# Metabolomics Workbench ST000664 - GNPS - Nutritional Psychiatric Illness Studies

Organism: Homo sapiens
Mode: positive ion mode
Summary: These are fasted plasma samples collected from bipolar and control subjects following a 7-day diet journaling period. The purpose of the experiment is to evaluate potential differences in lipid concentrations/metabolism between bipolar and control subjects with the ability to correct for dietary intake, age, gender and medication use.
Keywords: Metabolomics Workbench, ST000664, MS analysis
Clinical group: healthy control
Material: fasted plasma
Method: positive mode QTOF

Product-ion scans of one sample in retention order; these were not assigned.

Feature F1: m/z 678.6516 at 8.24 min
59.063|12; 130.123|5; 130.137|1; 148.136|5; 280.256|6; 379.286|3; 381.303|5; 573.498|5; 580.528|7; 580.548|7; 602.585|2; 660.637|1; 661.433|3; 678.646|100

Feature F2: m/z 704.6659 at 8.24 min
59.063|10; 184.073|9; 264.270|1; 311.291|1; 628.605|5; 686.559|1; 704.663|100

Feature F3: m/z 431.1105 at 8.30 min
116.968|15; 134.979|4; 195.036|65; 237.083|100; 431.110|12

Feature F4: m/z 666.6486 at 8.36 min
59.063|6; 243.205|1; 282.282|2; 311.296|8; 337.278|1; 341.292|1; 369.351|31; 590.580|2; 606.988|1; 630.619|3; 631.560|9; 648.630|16; 649.552|7; 666.642|100

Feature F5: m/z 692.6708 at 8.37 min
59.063|9; 342.957|2; 356.969|1; 369.356|1; 370.351|2; 577.505|1; 577.535|1; 593.587|2; 595.231|1; 616.605|6; 627.312|1; 657.579|4; 674.643|3; 675.583|2; 692.666|100

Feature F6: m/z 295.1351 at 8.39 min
116.968|47; 134.979|6; 195.036|86; 237.084|100; 295.137|4

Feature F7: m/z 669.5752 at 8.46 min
59.062|22; 73.077|7; 195.036|9; 370.364|7; 669.574|100

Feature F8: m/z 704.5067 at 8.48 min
107.967|5; 184.076|3; 619.527|100; 622.532|8; 642.497|12; 704.506|54

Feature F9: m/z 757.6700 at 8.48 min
59.063|7; 184.075|5; 295.193|4; 296.201|3; 323.224|4; 323.237|3; 325.234|2; 341.237|2; 483.360|2; 552.511|2; 635.501|8; 636.474|5; 637.503|20; 695.515|8; 696.528|9; 697.516|67; 698.482|14; 740.669|2; 757.659|100

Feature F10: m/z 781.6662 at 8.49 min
619.525|100; 721.483|12; 781.662|68

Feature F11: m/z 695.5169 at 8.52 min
295.198|10; 313.207|2; 323.228|12; 341.232|3; 580.535|54; 635.495|32; 653.504|3; 695.513|100

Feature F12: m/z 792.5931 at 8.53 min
116.968|6; 195.036|100; 196.040|16; 493.390|17; 603.537|6

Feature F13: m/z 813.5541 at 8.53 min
184.073|24; 217.018|67; 619.528|100; 795.682|5; 813.557|70

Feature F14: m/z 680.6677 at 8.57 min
59.063|17; 381.307|1; 383.316|4; 407.317|4; 409.330|1; 439.205|1; 495.266|5; 551.328|6; 575.503|5; 604.605|3; 607.393|9; 620.530|2; 621.046|1; 621.536|1; 663.454|26; 680.665|100

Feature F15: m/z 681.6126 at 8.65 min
59.063|27; 496.270|3; 551.323|1; 552.333|4; 576.505|1; 607.389|1; 608.393|5; 623.381|1; 664.456|16; 681.613|100

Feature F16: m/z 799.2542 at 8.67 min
59.063|4; 217.018|56; 411.047|100; 587.061|7; 605.076|33; 799.248|42

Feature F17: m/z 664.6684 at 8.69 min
59.063|17; 124.973|1; 278.285|4; 279.288|4; 280.289|2; 369.340|3; 369.362|1; 377.257|2; 439.206|1; 496.278|2; 551.336|1; 552.327|4; 606.603|3; 606.623|4; 608.388|7; 629.532|14; 629.556|4; 646.591|1; 646.637|19; 646.668|3; 647.545|18; 664.669|100

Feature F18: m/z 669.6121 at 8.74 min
59.063|100; 283.286|6; 300.287|4; 301.299|5; 318.295|4; 369.354|9; 564.516|3; 633.647|11; 634.600|8; 651.611|4; 651.650|70

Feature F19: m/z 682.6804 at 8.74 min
59.063|27; 60.065|3; 264.275|1; 367.323|1; 552.330|11; 553.340|13; 553.362|2; 609.392|6; 609.405|17; 619.620|20; 624.377|3; 637.635|6; 647.584|2; 665.458|27; 665.590|2; 682.678|100

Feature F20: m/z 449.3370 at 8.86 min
59.063|100; 116.965|7; 195.038|30; 196.044|6; 197.035|10; 254.092|11; 255.002|13; 255.106|14; 372.060|4; 391.063|11; 431.022|5; 449.338|89

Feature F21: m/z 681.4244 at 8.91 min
440.215|8; 495.259|16; 496.289|13; 551.330|30; 552.328|30; 552.358|14; 607.392|7; 608.370|7; 608.410|35; 628.656|10; 663.636|23; 664.445|100; 664.477|32

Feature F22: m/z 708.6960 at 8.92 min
59.063|12; 342.305|3; 400.291|3; 409.329|9; 411.344|20; 437.359|8; 442.308|3; 463.377|6; 465.399|5; 491.403|7; 519.438|11; 521.451|5; 547.478|8; 575.496|5; 648.563|7; 649.557|12; 649.584|6; 690.546|4; 690.577|5; 690.696|4; 691.562|4; 708.697|100

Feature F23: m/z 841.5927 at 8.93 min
217.019|56; 647.558|100; 841.587|84

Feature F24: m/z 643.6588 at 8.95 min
341.306|30; 342.310|31; 606.622|3; 607.567|7; 608.568|100; 610.187|5; 626.581|6

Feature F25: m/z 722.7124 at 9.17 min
59.063|11; 397.280|1; 423.348|1; 425.364|1; 451.225|1; 452.208|1; 477.386|2; 521.455|2; 540.534|1; 575.508|1; 579.358|1; 607.558|5; 623.645|1; 623.672|1; 628.653|1; 646.646|3; 664.654|1; 704.689|2; 705.500|9; 705.724|1; 720.158|1; 722.714|100

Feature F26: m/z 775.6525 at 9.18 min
59.063|7; 184.073|5; 185.070|1; 338.216|1; 445.198|6; 463.218|2; 679.756|1; 690.563|3; 690.626|1; 715.394|3; 715.456|25; 716.452|4; 721.695|1; 733.479|1; 775.653|100

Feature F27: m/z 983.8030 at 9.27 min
427.367|4; 429.373|100; 430.374|4; 445.368|44; 447.386|4; 680.626|5; 898.663|4; 923.520|3; 923.572|3; 983.800|96

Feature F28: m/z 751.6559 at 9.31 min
59.062|13; 323.225|13; 351.256|17; 369.262|2; 369.269|4; 397.261|4; 407.263|2; 407.293|2; 635.526|2; 682.638|3; 691.512|3; 691.557|51; 716.589|2; 734.605|3; 749.130|3; 751.652|100

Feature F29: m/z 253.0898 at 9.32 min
59.063|48; 116.968|73; 134.979|7; 195.037|100; 253.091|11

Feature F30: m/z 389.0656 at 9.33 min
116.968|26; 134.978|4; 195.036|100; 371.055|22; 389.063|8

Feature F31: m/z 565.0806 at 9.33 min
195.036|26; 310.995|6; 329.007|13; 353.037|4; 371.054|100; 565.082|8

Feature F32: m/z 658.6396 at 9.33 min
360.352|12; 640.625|100; 658.642|16

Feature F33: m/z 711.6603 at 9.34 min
59.062|22; 343.235|1; 409.335|1; 411.348|2; 412.352|3; 437.366|1; 438.362|3; 440.383|1; 551.490|2; 552.510|4; 578.500|1; 578.532|2; 709.285|1; 711.658|100

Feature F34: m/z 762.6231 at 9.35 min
184.073|4; 463.376|8; 465.395|15; 491.407|9; 519.442|4; 545.456|5; 547.478|4; 573.493|7; 601.514|7; 680.620|100; 702.607|6

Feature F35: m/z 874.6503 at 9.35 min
217.018|42; 680.620|96; 874.644|100

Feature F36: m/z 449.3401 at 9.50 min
59.062|98; 195.038|6; 196.038|3; 368.351|4; 369.308|4; 414.209|4; 449.337|100

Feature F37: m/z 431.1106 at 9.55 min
116.967|13; 134.978|4; 195.036|61; 237.083|100; 431.114|12

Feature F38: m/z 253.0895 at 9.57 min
59.063|45; 114.952|3; 116.968|68; 134.979|7; 152.992|3; 195.037|100; 253.092|10

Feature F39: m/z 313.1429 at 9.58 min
59.063|11; 91.055|83; 149.023|100; 205.085|40; 252.997|3; 259.942|7; 271.949|4; 313.147|47

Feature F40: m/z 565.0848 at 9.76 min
195.036|29; 311.000|6; 329.012|14; 353.045|6; 371.056|100; 565.084|13

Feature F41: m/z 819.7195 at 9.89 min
519.438|5; 520.442|11; 521.456|9; 522.459|15; 545.454|1; 546.456|1; 547.471|16; 548.475|31; 573.487|5; 574.489|15; 575.500|2; 576.508|7; 601.522|2; 602.519|7; 797.662|2; 802.697|4; 819.725|100

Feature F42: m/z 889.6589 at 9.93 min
575.506|3; 576.506|9; 577.518|2; 578.522|2; 589.482|1; 590.484|3; 592.486|1; 600.504|1; 601.518|16; 602.522|36; 603.535|5; 604.534|11; 801.688|1; 818.728|1; 823.675|1; 829.620|3; 872.753|5; 874.692|5; 874.734|2; 886.781|1; 889.670|100

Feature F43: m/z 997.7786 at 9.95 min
195.036|30; 196.038|8; 429.372|100; 445.368|9; 823.667|4

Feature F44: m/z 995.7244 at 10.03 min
116.969|4; 195.036|100; 649.518|17; 650.524|32; 696.491|5; 849.700|6; 850.690|9; 875.712|11; 978.756|12

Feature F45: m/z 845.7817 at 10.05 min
261.221|6; 262.224|4; 263.237|4; 545.456|15; 546.460|29; 547.471|60; 548.475|100; 549.487|37; 550.490|65; 571.471|22; 572.475|48; 573.487|28; 574.490|58; 575.504|11; 576.505|23; 599.503|33; 600.507|76; 601.517|5; 602.522|11; 810.704|12; 828.714|69; 843.026|5

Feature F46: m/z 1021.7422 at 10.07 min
116.969|5; 195.036|100; 875.727|5; 876.715|10; 901.703|5; 952.756|3; 1021.734|98

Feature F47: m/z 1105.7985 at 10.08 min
59.062|4; 195.037|18; 253.090|100; 875.707|5; 911.779|13

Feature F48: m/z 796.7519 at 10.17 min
495.438|20; 496.445|54; 497.447|49; 521.458|25; 522.458|76; 523.465|100; 524.476|36; 525.477|45; 549.486|14; 550.490|56; 551.493|79; 552.508|7; 553.512|10; 577.519|6; 578.522|27; 579.525|41; 779.706|5

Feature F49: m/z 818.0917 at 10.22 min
252.269|33; 509.460|24; 518.524|56; 518.541|100; 523.466|5; 537.469|49; 573.480|15; 577.513|20; 759.558|40; 760.602|6; 760.618|17

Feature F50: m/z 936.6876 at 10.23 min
590.520|6; 590.539|4; 637.503|4; 649.519|3; 851.709|91; 853.718|3; 854.716|8; 878.729|40; 892.725|3; 902.731|14; 919.751|3; 919.808|4; 936.688|100

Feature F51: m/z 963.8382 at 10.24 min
59.062|36; 878.725|100; 881.749|3

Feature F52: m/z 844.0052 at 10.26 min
184.072|14; 250.260|21; 524.489|9; 543.487|5; 544.542|100; 545.455|18; 546.547|14; 546.570|42; 547.462|36; 571.466|22; 572.587|5; 573.486|37; 575.504|19; 577.512|41; 579.540|9; 598.493|5; 599.507|10; 785.620|73; 786.586|33; 826.791|22

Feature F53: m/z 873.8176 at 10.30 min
261.223|9; 262.227|4; 263.238|9; 264.241|4; 313.275|7; 314.279|4; 337.275|4; 339.290|4; 573.489|40; 574.492|61; 575.502|79; 576.505|100; 577.519|38; 578.522|55; 599.503|68; 600.506|95; 601.521|22; 602.522|43; 604.538|5; 838.737|17; 856.746|93; 870.971|9

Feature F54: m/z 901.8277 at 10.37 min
59.063|29; 576.507|12; 577.510|17; 578.519|23; 579.527|22; 580.528|15; 597.863|10; 599.498|11; 600.505|42; 601.509|83; 602.518|99; 603.524|90; 604.530|84; 605.542|25; 606.543|21; 613.890|5; 626.522|13; 627.526|25; 628.530|22; 866.758|11; 884.768|100; 898.895|9

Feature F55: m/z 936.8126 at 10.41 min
589.519|6; 591.535|17; 637.512|5; 639.538|3; 649.516|7; 853.736|5; 854.729|100; 919.775|5

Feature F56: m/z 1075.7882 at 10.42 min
195.035|57; 879.745|4; 880.743|16; 881.741|100; 1075.779|82

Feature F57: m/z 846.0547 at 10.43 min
237.221|8; 523.493|9; 545.467|10; 546.564|37; 547.467|15; 547.480|17; 548.467|9; 548.495|18; 549.492|100; 550.496|30; 551.478|12; 551.505|15; 572.523|9; 573.488|62; 575.503|87; 577.534|6; 578.515|15; 600.513|10; 601.529|24; 827.684|7; 827.704|24; 829.729|22

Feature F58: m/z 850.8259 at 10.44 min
549.486|17; 550.491|49; 551.496|61; 552.506|45; 553.510|46; 575.504|28; 576.506|88; 577.510|100; 578.522|29; 579.525|33; 604.537|11; 605.541|16; 833.748|7

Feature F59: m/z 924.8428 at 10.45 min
203.180|6; 269.228|7; 287.239|11; 313.255|7; 337.275|3; 339.291|8; 341.307|5; 575.504|6; 577.520|36; 601.520|6; 603.536|100; 605.549|5; 623.505|24; 625.520|54; 627.536|25; 651.536|32; 889.763|4; 907.776|48; 921.828|4

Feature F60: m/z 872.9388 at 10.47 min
313.274|4; 551.503|26; 573.488|28; 575.504|100; 577.519|23; 599.504|76; 601.518|16; 837.731|4; 855.739|36
